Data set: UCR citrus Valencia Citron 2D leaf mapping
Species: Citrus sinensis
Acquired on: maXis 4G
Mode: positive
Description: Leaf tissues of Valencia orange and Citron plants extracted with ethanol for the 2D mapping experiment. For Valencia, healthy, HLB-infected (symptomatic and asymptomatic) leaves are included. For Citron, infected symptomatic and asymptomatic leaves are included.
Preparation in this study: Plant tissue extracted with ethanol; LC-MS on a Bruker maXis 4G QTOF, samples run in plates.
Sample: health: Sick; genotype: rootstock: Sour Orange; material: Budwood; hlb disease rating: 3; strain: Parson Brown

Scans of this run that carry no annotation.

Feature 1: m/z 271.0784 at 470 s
peakList = [(271.0823, 1000), (262.0724, 609), (255.1794, 97), (225.0907, 130), (189.0447, 119), (168.0442, 91), (159.0365, 139), (155.0853, 116), (148.0531, 89), (135.0286, 97)]

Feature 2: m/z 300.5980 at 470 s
peakList = [(289.0897, 1000), (287.0812, 91), (280.0830, 358), (271.0810, 363), (262.0757, 276), (225.0921, 80), (182.0706, 73), (177.0470, 68), (175.0413, 61), (168.0458, 67)]

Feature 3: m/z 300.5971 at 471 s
peakList = [(298.0944, 52), (289.0897, 1000), (289.0430, 60), (287.0901, 68), (280.0871, 382), (271.0804, 292), (262.0750, 203), (242.0251, 62), (182.0681, 55), (177.0459, 54)]

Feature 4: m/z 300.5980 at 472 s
peakList = [(290.0933, 173), (289.0889, 1000), (287.0920, 188), (286.0178, 193), (280.0794, 386), (266.9483, 262), (240.1294, 193), (201.1593, 540), (159.1285, 198), (159.0264, 243)]

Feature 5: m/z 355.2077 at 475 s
peakList = [(344.2017, 305), (323.1891, 331), (272.1532, 541), (251.0783, 624), (233.0677, 1000), (195.0504, 326), (190.0354, 286), (172.0233, 505), (159.0317, 312), (112.9905, 329)]

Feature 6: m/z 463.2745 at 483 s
peakList = [(397.2265, 152), (380.2179, 158), (379.2149, 856), (361.2027, 279), (338.2733, 244), (337.2719, 1000), (279.1108, 142), (195.0525, 427), (177.0414, 405), (159.0324, 172)]

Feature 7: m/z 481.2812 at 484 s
peakList = [(380.2154, 221), (379.2114, 636), (345.2396, 356), (337.2767, 1000), (242.1150, 625), (203.1831, 253), (177.0504, 269), (163.1463, 387), (148.9948, 368), (135.1133, 233)]

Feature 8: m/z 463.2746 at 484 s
peakList = [(380.2192, 119), (379.2134, 481), (361.2048, 92), (338.2724, 235), (337.2714, 1000), (279.1076, 112), (235.0857, 130), (195.0513, 161), (177.0426, 201), (159.0315, 119)]

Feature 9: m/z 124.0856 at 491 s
peakList = [(124.0851, 1000), (118.0364, 77), (96.0386, 37), (84.9577, 136), (84.0642, 59)]

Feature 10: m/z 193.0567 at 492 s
peakList = [(193.0594, 460), (184.0587, 100), (178.0603, 160), (170.9566, 116), (170.0396, 1000), (163.0356, 116), (161.0330, 412), (155.0878, 96), (129.0647, 212), (115.0506, 92)]

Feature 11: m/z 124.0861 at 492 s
peakList = [(124.0846, 1000), (84.9564, 31)]

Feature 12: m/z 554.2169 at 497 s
peakList = [(554.2178, 1000), (536.2092, 85), (339.1040, 47), (338.0999, 101), (329.1711, 42), (311.1130, 76), (310.1057, 194), (310.0639, 44), (308.0934, 26), (280.0572, 22)]

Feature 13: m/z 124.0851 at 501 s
peakList = [(124.0845, 1000), (102.9670, 116), (84.9591, 75)]

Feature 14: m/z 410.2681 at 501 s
peakList = [(410.2673, 1000), (388.8867, 59), (368.8752, 45), (342.2079, 103), (248.1261, 81), (180.0647, 567), (165.1222, 46), (121.0274, 186), (105.0705, 46), (86.0233, 51)]

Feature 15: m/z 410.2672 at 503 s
peakList = [(410.2663, 702), (388.8582, 184), (370.8763, 216), (351.3190, 145), (264.8415, 149), (249.1265, 145), (180.0630, 1000), (178.0492, 137), (164.0676, 227), (136.0781, 133)]

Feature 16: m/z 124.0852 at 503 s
peakList = [(124.0858, 1000), (88.9567, 41), (88.9362, 55), (84.9596, 284), (83.0588, 47), (81.0663, 83)]

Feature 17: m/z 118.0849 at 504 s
peakList = [(118.0849, 1000), (76.9351, 43)]

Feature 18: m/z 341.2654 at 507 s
peakList = [(341.2654, 1000), (330.8803, 54), (319.6927, 69), (318.8976, 48), (281.2275, 43), (281.0665, 56), (220.0353, 40), (163.1462, 48), (161.1337, 43), (145.0978, 51)]

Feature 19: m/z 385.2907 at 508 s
peakList = [(385.2917, 1000), (366.2222, 104), (361.0791, 141), (303.0542, 90), (297.8988, 74), (288.2926, 74), (281.2140, 96), (268.8705, 74), (229.0798, 82), (214.9136, 85)]

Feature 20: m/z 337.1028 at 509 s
peakList = [(337.1049, 1000), (321.3111, 140), (308.9091, 170), (272.8810, 170), (261.0669, 135), (198.0529, 140), (159.1150, 150), (147.1152, 155), (119.0864, 140), (103.0917, 130)]

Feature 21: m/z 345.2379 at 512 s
peakList = [(345.2394, 1000), (331.1063, 27), (311.9478, 35), (295.1229, 38), (290.8951, 29), (243.1666, 123), (213.0603, 46), (209.0486, 30), (125.0555, 163), (81.0307, 42)]

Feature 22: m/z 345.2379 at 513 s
peakList = [(345.2394, 1000), (324.9401, 109), (272.9214, 100), (261.8600, 115), (259.1282, 158), (243.1717, 146), (199.0635, 112), (143.0653, 85), (125.0538, 85), (115.0343, 88)]

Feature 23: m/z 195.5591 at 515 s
peakList = [(193.0580, 891), (185.0758, 199), (185.0539, 173), (182.0514, 346), (180.9782, 192), (179.0476, 801), (170.0399, 865), (161.0363, 1000), (133.0386, 244), (128.0616, 173)]

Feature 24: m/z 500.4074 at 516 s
peakList = [(500.4073, 1000), (486.2570, 78), (376.8490, 55), (338.3622, 51), (260.0920, 83), (259.0946, 280), (255.2047, 72), (243.1028, 114), (229.0871, 76), (189.0539, 54)]

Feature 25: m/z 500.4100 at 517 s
peakList = [(500.4105, 965), (422.3441, 240), (399.2378, 183), (371.1374, 166), (259.0957, 1000), (244.1050, 214), (243.1029, 476), (229.0869, 175), (217.0421, 179), (189.0601, 175)]

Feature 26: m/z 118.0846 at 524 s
peakList = [(118.0847, 1000), (87.5232, 75), (76.9309, 50)]

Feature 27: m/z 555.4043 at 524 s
peakList = [(555.4079, 1000), (538.3934, 246), (537.3878, 348), (483.3490, 535), (453.3357, 482), (435.3251, 377), (381.2803, 660), (363.2652, 297), (215.1816, 246), (199.1457, 198)]

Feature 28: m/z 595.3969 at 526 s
peakList = [(595.3996, 1000), (573.7791, 51), (538.3995, 67), (537.3923, 144), (494.3297, 66), (493.3271, 56), (479.8041, 53), (460.9376, 49), (415.2475, 61), (337.1041, 107)]

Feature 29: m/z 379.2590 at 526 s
peakList = [(379.2620, 1000), (377.2658, 160), (371.1049, 106), (313.1510, 128), (308.8995, 135), (276.1455, 85), (254.9977, 85), (229.0870, 133), (227.1782, 83), (217.1163, 200)]

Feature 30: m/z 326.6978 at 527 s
peakList = [(317.7006, 290), (315.1906, 669), (306.6871, 299), (306.1859, 1000), (279.1639, 344), (261.0943, 388), (255.1559, 313), (237.1285, 353), (195.0558, 576), (177.0446, 335)]

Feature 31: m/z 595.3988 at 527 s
peakList = [(595.3982, 1000), (538.3986, 74), (537.3986, 208), (499.2237, 38), (493.3318, 129), (485.9026, 48), (481.1861, 44), (339.1197, 40), (147.1151, 52), (83.0447, 81)]

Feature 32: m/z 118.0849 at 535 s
peakList = [(118.0857, 1000), (106.9916, 61), (76.9264, 64)]

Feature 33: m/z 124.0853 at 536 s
peakList = [(124.0850, 1000), (84.9576, 110)]

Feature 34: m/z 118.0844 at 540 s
peakList = [(118.0852, 1000), (76.9234, 37)]

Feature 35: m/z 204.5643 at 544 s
peakList = [(201.0485, 880), (194.0641, 540), (193.0586, 580), (187.0640, 720), (177.0452, 780), (175.1466, 840), (170.0425, 1000), (128.0629, 720), (117.0715, 560), (107.0832, 740)]

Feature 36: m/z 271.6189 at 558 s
peakList = [(235.0845, 95), (226.0796, 457), (224.0819, 88), (221.0737, 136), (217.0762, 73), (215.0756, 142), (212.0683, 994), (203.0640, 1000), (194.0572, 135), (175.0310, 83)]

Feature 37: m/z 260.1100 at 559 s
peakList = [(244.0709, 431), (231.0982, 577), (231.0573, 467), (229.0475, 1000), (217.0479, 635), (213.0495, 460), (212.0709, 526), (203.0668, 789), (189.0533, 833), (177.0535, 854)]

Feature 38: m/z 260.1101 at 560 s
peakList = [(230.0514, 430), (229.0492, 755), (227.0629, 417), (217.0839, 728), (217.0448, 1000), (205.0495, 556), (201.0554, 616), (189.0549, 953), (187.0339, 325), (143.0852, 358)]

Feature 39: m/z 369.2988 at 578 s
peakList = [(369.2953, 1000), (361.2235, 121), (334.6857, 108), (327.1929, 138), (316.8606, 138), (315.9345, 142), (291.8964, 103), (181.0529, 112), (166.9888, 142), (163.1470, 103)]

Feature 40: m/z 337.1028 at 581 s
peakList = [(337.1007, 1000), (335.2122, 173), (322.6773, 120), (322.1156, 113), (315.1068, 120), (314.3044, 143), (290.0625, 98), (229.0715, 105), (202.9222, 98), (185.1781, 109)]

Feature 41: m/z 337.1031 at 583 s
peakList = [(337.1077, 1000), (335.0524, 105), (327.0890, 95), (321.8815, 98), (308.8984, 92), (306.8594, 111), (269.9146, 98), (242.8993, 95), (195.0089, 118), (181.0264, 98)]

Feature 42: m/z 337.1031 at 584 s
peakList = [(337.1065, 1000), (322.1904, 95), (319.0983, 99), (318.8360, 99), (304.8601, 115), (295.9139, 92), (291.8896, 134), (273.8572, 92), (144.0800, 88), (135.1148, 153)]

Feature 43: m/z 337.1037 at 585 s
peakList = [(337.1061, 1000), (326.9202, 258), (318.9142, 146), (310.9179, 112), (289.9224, 107), (256.9620, 133), (230.0848, 137), (212.9179, 129), (205.0492, 185), (147.1156, 210)]

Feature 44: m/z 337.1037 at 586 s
peakList = [(337.1057, 1000), (324.9670, 114), (323.1742, 103), (313.8722, 106), (308.9031, 95), (304.8615, 95), (235.0453, 160), (229.0918, 163), (203.8816, 95), (176.0211, 91)]

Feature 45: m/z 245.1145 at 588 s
peakList = [(245.1154, 1000), (238.9220, 133), (230.9359, 72), (221.1461, 215), (203.1348, 82), (189.1221, 80), (189.0489, 205), (185.1233, 66), (131.0480, 90), (124.0788, 96)]

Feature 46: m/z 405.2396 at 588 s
peakList = [(405.2387, 505), (281.1251, 192), (256.1100, 182), (255.0981, 729), (243.1002, 220), (203.0731, 182), (199.0409, 161), (190.0550, 447), (189.0530, 1000), (163.1443, 292)]

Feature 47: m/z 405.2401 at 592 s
peakList = [(405.2380, 562), (283.1326, 123), (281.1137, 265), (269.1150, 494), (255.0981, 699), (229.0825, 132), (203.0660, 279), (189.0525, 1000), (163.1459, 217), (131.0475, 192)]

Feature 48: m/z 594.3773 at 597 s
peakList = [(594.3803, 1000), (580.3842, 56), (533.2577, 48), (528.8215, 33), (523.8391, 49), (467.2923, 35), (425.7677, 38), (410.9379, 43), (354.2174, 75), (345.6996, 34)]

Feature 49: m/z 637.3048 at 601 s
peakList = [(637.3045, 1000), (582.2369, 210), (581.2408, 416), (566.2278, 133), (525.1765, 378), (512.0084, 133), (468.3245, 133), (405.1205, 142), (393.0789, 266), (328.1590, 137)]

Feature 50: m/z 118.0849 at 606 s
peakList = [(118.0840, 1000), (102.9510, 20), (94.9431, 37)]

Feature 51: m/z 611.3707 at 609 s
peakList = [(611.3713, 1000), (597.3668, 63), (549.7836, 24), (484.2746, 29), (483.1800, 24), (432.6837, 27), (429.7444, 33), (415.7649, 27), (358.3479, 25), (241.1235, 24)]

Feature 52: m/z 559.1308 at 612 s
peakList = [(559.1278, 1000), (520.0052, 29), (502.2512, 22), (437.8391, 26), (373.0974, 43), (346.0652, 24), (333.7899, 22), (316.2036, 22), (302.0581, 24), (280.8599, 20)]

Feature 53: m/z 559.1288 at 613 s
peakList = [(559.1298, 1000), (521.0053, 19), (480.7521, 18), (470.8128, 21), (468.1794, 17), (424.9034, 19), (374.0965, 39), (373.1166, 50), (358.9892, 19), (284.8577, 17)]

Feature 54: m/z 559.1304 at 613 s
peakList = [(559.1288, 1000), (548.6411, 22), (507.4978, 20), (465.2443, 21), (408.7865, 21), (373.0954, 60), (372.0934, 23), (299.0594, 22), (223.0658, 30), (116.9973, 20)]

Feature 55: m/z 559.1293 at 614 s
peakList = [(559.1293, 1000), (527.3344, 31), (486.8972, 30), (439.4270, 31), (436.3090, 30), (397.8014, 34), (356.0779, 31), (350.8615, 29), (338.2274, 31), (284.0385, 33)]

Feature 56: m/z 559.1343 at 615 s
peakList = [(559.1372, 1000), (522.9769, 156), (519.1069, 122), (515.2086, 176), (497.8492, 130), (432.8510, 107), (383.2824, 122), (375.9577, 111), (243.1699, 99), (187.0438, 111)]

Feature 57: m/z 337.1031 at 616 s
peakList = [(337.1000, 1000), (334.6918, 135), (331.9147, 122), (260.0679, 145), (256.2631, 112), (223.8575, 122), (203.1889, 122), (111.0414, 131), (95.0873, 131), (81.0682, 122)]

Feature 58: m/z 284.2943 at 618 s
peakList = [(284.2954, 1000), (265.2227, 82), (264.8649, 82), (243.8730, 78), (229.9615, 126), (212.8766, 96), (210.8824, 78), (157.1156, 89), (115.9627, 102), (83.0801, 85)]

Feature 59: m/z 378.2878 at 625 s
peakList = [(378.2888, 1000), (359.2512, 108), (342.3115, 89), (341.2386, 141), (324.2332, 71), (268.2681, 69), (258.0865, 106), (245.1573, 126), (167.0230, 95), (121.0293, 86)]

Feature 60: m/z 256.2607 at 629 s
peakList = [(256.2628, 1000), (252.9547, 128), (244.0653, 105), (231.0974, 109), (229.0446, 124), (200.9473, 97), (200.0043, 124), (139.0783, 120), (117.9548, 93), (83.0809, 97)]
